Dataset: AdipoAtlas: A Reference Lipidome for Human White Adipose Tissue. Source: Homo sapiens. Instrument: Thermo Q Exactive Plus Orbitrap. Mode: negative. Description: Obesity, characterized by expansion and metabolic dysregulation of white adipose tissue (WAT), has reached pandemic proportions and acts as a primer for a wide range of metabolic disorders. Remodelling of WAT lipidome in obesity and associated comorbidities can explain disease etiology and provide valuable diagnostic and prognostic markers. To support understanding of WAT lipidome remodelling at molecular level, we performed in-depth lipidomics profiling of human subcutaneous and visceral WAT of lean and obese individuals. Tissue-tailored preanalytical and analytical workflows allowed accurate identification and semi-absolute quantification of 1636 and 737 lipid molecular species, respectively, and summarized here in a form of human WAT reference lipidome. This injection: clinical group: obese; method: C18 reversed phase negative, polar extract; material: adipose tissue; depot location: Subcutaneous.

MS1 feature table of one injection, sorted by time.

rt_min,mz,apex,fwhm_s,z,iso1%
22.62,605.888,5.4e4,94,-,-
22.63,469.913,9.1e4,109,-,-
22.63,526.866,7.3e4,114,-,-
22.63,594.854,6.1e4,86,-,-
22.63,598.855,4.9e4,93,-,-
22.63,127.040,3.3e4,5,-,-
22.63,588.897,8.1e5,137,-,-
22.63,514.893,5.0e5,127,-,-
22.63,498.916,1.3e5,150,-,-
22.63,436.877,1.1e5,119,-,-
22.63,502.849,5.3e4,94,-,-
22.63,354.909,4.2e4,119,-,-
22.63,488.887,3.7e4,39,-,-
22.63,395.908,3.6e4,69,-,-
22.68,158.978,1.1e6,32,-,-
22.68,100.933,3.3e5,121,-,-
22.68,160.976,1.7e5,6,-,-
22.69,462.880,4.2e4,98,-,-
22.69,1013.806,5.2e4,12,1,34
22.69,216.937,4.9e4,8,-,-
22.70,594.842,5.0e4,93,-,-
22.72,160.976,1.7e5,12,-,-
22.74,458.868,4.7e4,136,-,-
22.75,1012.803,7.5e4,13,-,-
22.75,244.888,4.7e4,95,-,-
22.75,579.872,3.5e4,49,-,-
22.76,134.865,1.1e6,6,-,-
22.76,205.014,5.8e4,22,-,-
22.78,101.934,4.6e4,59,-,-
22.79,444.891,1.4e5,141,-,-
22.79,333.938,1.3e5,149,-,-
22.79,589.901,1.1e5,104,-,-
22.79,634.890,9.1e4,100,-,-
22.79,366.874,4.7e4,136,-,-
22.80,228.963,9.1e4,214,-,-
22.80,323.909,4.7e4,96,-,-
22.81,134.865,1.0e6,5,-,-
22.81,578.869,3.0e5,108,-,-
22.81,604.871,1.3e5,112,-,-
22.81,537.900,7.9e4,86,-,-
22.82,504.864,1.2e5,117,-,-
22.82,572.851,1.0e5,117,-,-
22.82,146.966,1.0e5,116,-,-
22.82,458.879,8.5e4,118,-,-
22.82,137.035,7.2e4,508,-,-
22.82,420.900,4.0e4,110,-,-
22.82,776.813,3.9e4,75,-,-
22.86,158.975,6.5e5,31,-,-
22.86,568.840,8.1e4,96,-,-
22.86,298.887,7.6e4,140,-,-
22.86,216.937,5.1e4,14,-,-
22.86,443.897,3.6e4,46,-,-
22.87,115.921,4.4e5,150,-,-
22.87,265.950,7.5e4,146,-,-
22.88,536.884,1.5e5,134,-,-
22.88,566.903,1.3e5,146,-,-
22.88,352.912,8.8e4,138,-,-
22.88,657.888,5.5e4,66,-,-
22.88,226.963,4.4e4,128,-,-
22.88,156.981,4.3e4,62,-,-
22.89,401.925,9.4e4,116,-,-
22.89,716.839,4.2e4,35,-,-
22.89,181.976,4.3e4,19,-,-
22.90,442.894,4.4e5,145,-,-
22.90,205.014,4.3e4,11,-,-
22.91,580.865,9.8e4,97,-,-
22.91,119.947,8.1e4,156,-,-
22.92,240.929,2.0e5,352,-,-
22.93,510.881,4.1e5,136,-,-
22.93,197.963,9.0e4,151,-,-
22.93,159.975,8.5e4,111,-,-
22.93,364.877,7.2e4,109,-,-
22.93,434.862,4.9e4,66,-,-
22.93,702.878,4.5e4,87,-,-
22.95,134.865,1.0e6,9,-,-
22.95,636.828,5.0e4,71,-,-
22.95,638.824,4.0e4,66,-,-
22.95,570.837,4.4e4,77,-,-
22.98,512.878,1.2e5,135,-,-
22.98,104.021,5.1e4,65,-,-
22.98,1027.822,3.4e4,15,-,-
22.99,662.829,4.0e4,48,-,-
23.01,134.865,9.5e5,5,-,-
23.01,1026.819,6.0e4,8,-,-
23.01,133.012,4.9e4,85,-,-
23.01,704.815,4.1e4,69,-,-
23.01,719.858,3.8e4,5,-,-
23.02,116.921,6.0e4,103,-,-
23.02,307.922,3.9e4,99,-,-
23.03,725.876,3.5e4,74,-,-
23.05,782.831,7.6e4,86,-,-
23.05,672.859,7.3e4,102,-,-
23.05,860.847,7.0e4,68,-,-
23.05,216.937,5.3e4,22,-,-
23.06,165.979,2.1e5,364,-,-
23.06,112.983,5.2e4,10,-,-
23.06,459.884,3.4e4,101,-,-
23.09,158.978,1.1e6,23,-,-
23.09,228.903,7.1e4,147,-,-
23.09,256.955,6.9e4,313,-,-
23.10,134.865,9.9e5,66,-,-
23.10,205.014,5.5e4,24,-,-
23.13,160.976,1.7e5,19,-,-
23.14,656.885,3.9e5,131,-,-
23.18,590.902,4.3e4,73,-,-
23.18,511.884,4.1e4,98,-,-
23.18,391.896,3.4e4,80,-,-
23.27,181.976,4.2e4,17,-,-
23.32,172.929,3.5e4,70,-,-
23.33,648.853,6.3e4,90,-,-
23.34,646.856,2.0e5,95,-,-
23.34,714.843,1.4e5,80,-,-
23.34,792.860,1.3e5,88,-,-
23.34,521.913,1.2e5,133,-,-
23.34,928.834,4.2e4,48,-,-
23.36,134.047,5.3e4,87,-,-
23.38,186.981,5.4e4,287,-,-
23.38,117.056,4.1e4,254,-,-
23.40,500.852,8.4e4,106,-,-
23.40,850.818,5.4e4,74,-,-
23.40,216.937,4.7e4,7,-,-
23.41,522.914,4.6e4,98,-,-
23.43,158.978,1.1e6,9,-,-
23.44,724.872,2.2e5,97,-,-
23.44,918.806,3.3e4,92,-,-
23.46,205.014,4.1e4,8,-,-
23.48,740.846,4.9e4,92,-,-
23.48,181.976,4.4e4,9,-,-
23.52,216.937,4.0e4,8,-,-
23.60,158.978,1.1e6,3,-,-
23.60,205.014,5.4e4,7,-,-
23.60,1324.935,3.8e4,17,-,-
23.60,127.040,3.3e4,15,-,-
23.64,181.976,3.7e4,13,-,-
23.69,158.978,1.1e6,9,-,-
23.69,1323.932,5.0e4,18,-,-
23.71,160.976,1.7e5,14,-,-
23.81,1337.948,3.9e4,10,1,76
23.81,181.976,3.6e4,7,-,-
23.84,112.983,5.2e4,10,-,-
23.87,708.826,3.9e4,16,-,-
23.91,181.976,3.5e4,4,-,-
23.93,702.878,4.1e4,23,-,-
23.96,928.834,3.6e4,16,-,-
23.98,740.846,4.8e4,18,-,-
23.99,160.976,1.8e5,10,-,-
24.00,850.818,4.2e4,18,-,-
24.11,160.976,2.0e5,5,-,-
24.13,112.999,4.0e4,3,-,-
24.14,181.976,4.1e4,8,-,-
24.16,451.291,9.8e4,170,-,-
24.16,205.014,6.7e4,10,-,-
24.16,160.976,1.9e5,4,-,-
24.16,114.990,8.4e4,342,-,-
24.17,138.987,4.8e4,13,-,-
24.18,105.017,9.8e4,23,-,-
24.20,204.124,1.0e5,33,-,-
24.23,160.976,2.0e5,6,-,-
24.23,205.014,6.8e4,4,-,-
24.23,761.597,6.7e4,13,1,55
24.23,181.976,3.3e4,6,-,-
24.23,204.017,5.5e4,19,-,-
24.31,160.976,1.7e5,2,-,-
24.33,112.999,4.3e4,16,-,-
24.38,181.976,4.1e4,7,-,-
24.40,504.864,8.5e4,24,-,-
24.40,850.818,5.1e4,20,-,-
24.40,570.837,3.9e4,20,-,-
24.41,724.872,2.3e5,21,1,16
24.41,792.860,1.4e5,20,1,18
24.41,604.871,1.3e5,23,-,-
24.41,716.840,4.0e4,20,-,-
24.41,590.902,3.8e4,23,-,-
24.42,568.840,7.1e4,21,-,-
24.43,160.976,1.7e5,6,-,-
24.44,646.856,1.9e5,21,-,-
24.44,650.868,1.6e5,22,-,-
24.44,714.843,1.2e5,20,-,-
24.44,589.901,9.3e4,24,-,-
24.44,469.913,8.2e4,22,-,-
24.44,537.900,6.0e4,22,-,-
24.44,263.877,5.7e4,19,-,-
24.44,657.888,5.3e4,20,-,-
24.44,636.827,5.0e4,19,-,-
24.44,740.846,4.8e4,21,-,-
24.44,928.834,4.8e4,19,-,-
24.44,556.874,3.9e4,20,-,-
24.44,708.826,3.8e4,18,-,-
24.44,704.815,3.6e4,19,-,-
24.45,512.878,1.2e5,23,-,-
24.45,782.831,8.1e4,19,-,-
24.45,860.847,6.8e4,19,-,-
24.45,216.937,5.2e4,42,-,-
24.45,323.909,4.0e4,23,-,-
24.45,854.830,3.9e4,21,-,-
24.48,786.843,6.0e4,21,-,-
24.48,432.865,5.8e4,26,-,-
24.50,580.865,8.9e4,22,-,-
24.50,640.839,5.2e4,21,-,-
24.51,566.903,1.2e5,25,-,-
24.53,526.855,5.3e4,22,-,-
24.53,605.888,4.7e4,20,-,-
24.54,588.897,8.4e5,24,-,-
24.54,510.881,3.7e5,23,1,11
24.54,500.852,6.4e4,23,-,-
24.54,648.853,6.1e4,18,-,-
24.54,502.849,5.1e4,19,-,-
24.54,594.842,5.0e4,21,-,-
24.54,458.868,4.7e4,24,-,-
24.54,112.999,4.1e4,9,-,-
24.54,530.867,3.8e4,20,-,-
24.54,496.949,3.5e4,27,-,-
24.54,488.886,3.5e4,22,-,-
24.55,656.885,3.9e5,22,-,-
24.55,578.869,3.0e5,21,1,10
24.55,718.855,1.1e5,22,1,23
24.55,634.890,8.5e4,22,-,-
24.55,672.859,8.0e4,21,-,-
24.55,572.851,7.4e4,21,-,-
24.55,112.983,5.4e4,15,-,-
24.55,702.878,4.2e4,22,1,36
24.55,662.842,3.7e4,20,1,50
24.58,594.854,4.1e4,21,-,-
24.58,662.830,3.3e4,20,-,-
24.59,181.976,4.1e4,13,-,-
24.67,138.019,7.6e4,513,-,-
24.67,181.976,3.4e4,2,-,-
24.67,293.176,7.3e4,116,-,-
24.68,160.976,2.1e5,4,1,5
24.70,157.012,1.6e5,454,-,-
24.70,205.014,5.8e4,4,-,-
24.70,133.012,4.6e4,14,-,-
24.74,160.976,2.3e5,9,-,-
24.74,228.963,1.1e5,59,-,-
24.74,204.017,5.2e4,16,-,-
24.74,181.976,3.4e4,9,-,-
24.79,132.868,8.8e5,3,-,-
24.88,181.976,3.8e4,4,-,-
24.94,716.839,4.7e4,94,-,-
24.99,160.976,1.9e5,4,-,-
25.03,579.872,3.8e4,82,-,-
25.07,228.903,7.6e4,159,-,-
25.07,181.976,3.9e4,11,-,-
25.08,578.869,3.5e5,159,-,-
25.08,444.891,1.6e5,161,-,-
25.08,511.884,4.6e4,71,-,-
25.09,432.865,7.8e4,157,-,-
25.10,502.850,5.4e4,158,-,-
25.14,244.888,3.3e4,22,-,-
25.15,216.937,5.9e4,21,-,-
25.15,181.976,4.1e4,6,-,-
25.17,112.983,4.7e4,3,-,-
25.21,160.976,2.0e5,13,-,-
25.23,134.865,8.8e5,29,-,-
25.23,496.949,4.3e4,156,-,-
25.24,646.856,2.3e5,159,-,-
25.24,216.937,6.2e4,5,-,-
25.25,160.976,1.9e5,3,-,-
25.30,160.976,2.0e5,3,-,-
25.31,782.831,9.6e4,98,-,-
25.31,181.976,3.5e4,5,-,-
25.37,181.976,3.3e4,5,-,-
25.38,160.976,1.9e5,4,-,-
25.38,390.881,3.4e4,73,-,-
25.42,160.976,1.9e5,3,-,-
25.42,137.024,9.2e4,344,-,-
25.42,112.987,6.7e4,7,-,-
25.43,181.976,3.9e4,3,-,-
25.45,160.976,2.0e5,3,-,-
25.47,770.865,3.6e4,16,-,-
25.50,231.931,1.8e5,518,-,-
25.52,181.976,4.1e4,11,-,-
25.54,160.976,2.0e5,5,-,-
25.54,292.987,6.1e4,173,-,-
25.57,205.014,4.0e4,23,-,-
25.58,134.865,9.1e5,30,-,-
25.59,160.976,2.1e5,3,-,-
25.63,360.974,6.5e4,159,-,-
25.64,527.871,3.6e4,85,-,-
25.69,160.976,2.0e5,4,-,-
25.69,704.815,4.6e4,95,-,-
25.71,526.855,6.5e4,159,-,-
25.76,648.853,7.4e4,159,-,-
25.76,636.828,6.6e4,144,-,-
25.76,605.888,6.2e4,156,-,-
25.76,454.927,6.1e4,162,-,-
25.76,366.875,6.1e4,57,-,-
25.76,420.899,5.4e4,160,-,-
25.76,375.910,4.0e4,49,-,-
25.77,442.894,4.6e5,162,-,-
25.77,160.976,2.1e5,3,-,-
25.77,850.818,5.3e4,66,-,-
25.77,638.824,4.3e4,53,-,-
25.78,181.976,5.0e4,9,-,-
25.79,510.881,4.4e5,159,-,-
25.79,469.913,9.8e4,160,-,-
25.79,216.937,7.0e4,46,-,-
25.80,134.865,9.5e5,21,-,-
25.82,112.983,4.4e4,5,-,-
25.82,205.014,3.6e4,4,-,-
25.82,434.862,5.0e4,158,-,-
25.88,181.976,4.0e4,8,-,-
25.89,160.976,2.0e5,6,-,-
25.90,112.983,5.4e4,7,-,-
25.91,512.878,1.5e5,159,-,-
25.95,376.903,1.7e5,162,-,-
25.95,385.939,1.5e5,164,-,-
25.95,725.876,3.9e4,35,-,-
25.95,500.852,8.3e4,158,-,-
25.95,594.843,6.0e4,158,-,-
25.96,134.865,1.0e6,27,-,-
26.00,160.976,2.0e5,6,-,-
26.04,160.976,2.0e5,4,-,-
26.06,104.954,2.1e5,357,-,-
26.06,580.865,1.1e5,158,-,-
26.07,238.932,5.6e5,356,-,-
26.08,714.844,1.4e5,158,-,-
26.08,522.914,6.1e4,159,-,-
26.10,458.868,5.8e4,160,-,-
26.11,160.976,2.1e5,3,-,-
26.12,401.925,1.1e5,160,-,-
26.14,205.014,3.7e4,58,-,-
26.17,308.916,2.5e5,167,-,-
26.18,306.919,7.4e5,198,-,-
26.18,160.976,2.0e5,4,-,-
26.18,216.937,7.3e4,25,-,-
26.20,181.976,4.5e4,20,-,-
26.22,160.976,1.9e5,5,-,-
26.30,160.976,2.1e5,2,-,-
26.33,160.976,2.2e5,8,-,-
26.35,134.866,1.0e6,27,-,-
26.41,181.976,4.0e4,6,-,-
26.43,134.865,1.0e6,10,-,-
26.46,181.976,3.7e4,5,-,-
26.48,112.988,5.9e4,9,-,-
26.52,134.865,1.0e6,8,-,-
26.55,160.976,2.1e5,7,-,-
26.55,428.961,4.6e4,159,-,-
26.62,139.007,3.3e5,205,-,-
26.62,160.976,2.2e5,5,-,-
26.62,642.836,3.3e4,19,-,-
26.63,250.965,6.2e4,315,-,-
26.64,170.944,1.2e5,198,-,-
26.64,443.897,4.1e4,155,-,-
26.64,127.040,3.6e4,13,-,-
26.65,595.859,3.4e4,88,-,-
26.68,568.840,8.1e4,156,-,-
26.68,216.937,7.1e4,51,-,-
26.69,160.976,2.1e5,5,-,-
26.69,298.887,7.8e4,159,-,-
26.69,537.900,7.7e4,158,-,-
26.69,564.936,4.2e4,52,-,-
26.69,131.071,3.6e4,22,-,-
26.70,364.877,7.8e4,159,-,-
26.78,160.976,2.1e5,3,-,-
26.78,249.964,1.5e5,348,-,-
26.78,230.900,4.9e4,162,-,-
26.86,172.941,4.4e4,167,-,-
26.91,134.865,1.1e6,23,-,-
26.91,263.877,8.2e4,155,-,-
26.91,556.874,5.2e4,141,-,-
26.92,296.890,1.2e5,160,-,-
26.94,205.014,3.9e4,23,-,-
26.97,160.976,2.1e5,4,-,-
26.98,112.983,5.4e4,32,-,-
27.00,662.830,4.8e4,59,-,-
27.00,181.976,4.2e4,39,-,-
27.01,323.909,4.3e4,149,-,-
27.03,174.952,3.4e4,20,-,-
27.05,160.976,2.1e5,18,-,-
27.06,453.926,1.5e5,162,-,-
27.06,574.848,5.6e4,42,-,-
27.07,134.865,1.1e6,11,-,-
27.07,459.884,3.5e4,38,-,-
27.08,102.957,5.7e5,365,-,-
27.08,374.906,4.9e5,163,-,-
27.08,172.958,4.9e4,11,-,-
27.12,570.837,5.5e4,154,-,-
27.13,112.988,6.1e4,10,-,-
27.14,333.938,1.5e5,160,-,-
27.15,322.893,3.3e4,150,-,-
27.17,134.865,1.1e6,4,-,-
27.18,488.887,4.6e4,158,-,-
27.18,531.883,3.3e4,42,-,-
27.19,334.897,3.3e4,95,-,-
27.21,155.874,9.6e4,164,-,-
27.21,112.987,7.4e4,11,-,-
27.22,157.872,3.7e4,106,-,-
27.23,187.942,8.1e4,478,-,-
27.23,181.976,4.0e4,7,-,-
27.23,121.913,3.5e4,48,-,-
27.24,134.865,1.1e6,8,-,-
27.28,265.950,8.8e4,161,-,-
27.34,640.839,8.6e4,117,-,-
27.36,112.987,5.9e4,13,-,-
27.38,134.865,1.1e6,8,-,-
27.42,129.976,3.6e5,362,-,-
27.42,436.877,1.3e5,119,-,-
27.42,438.874,4.4e4,95,-,-
27.42,180.973,1.1e6,413,1,4
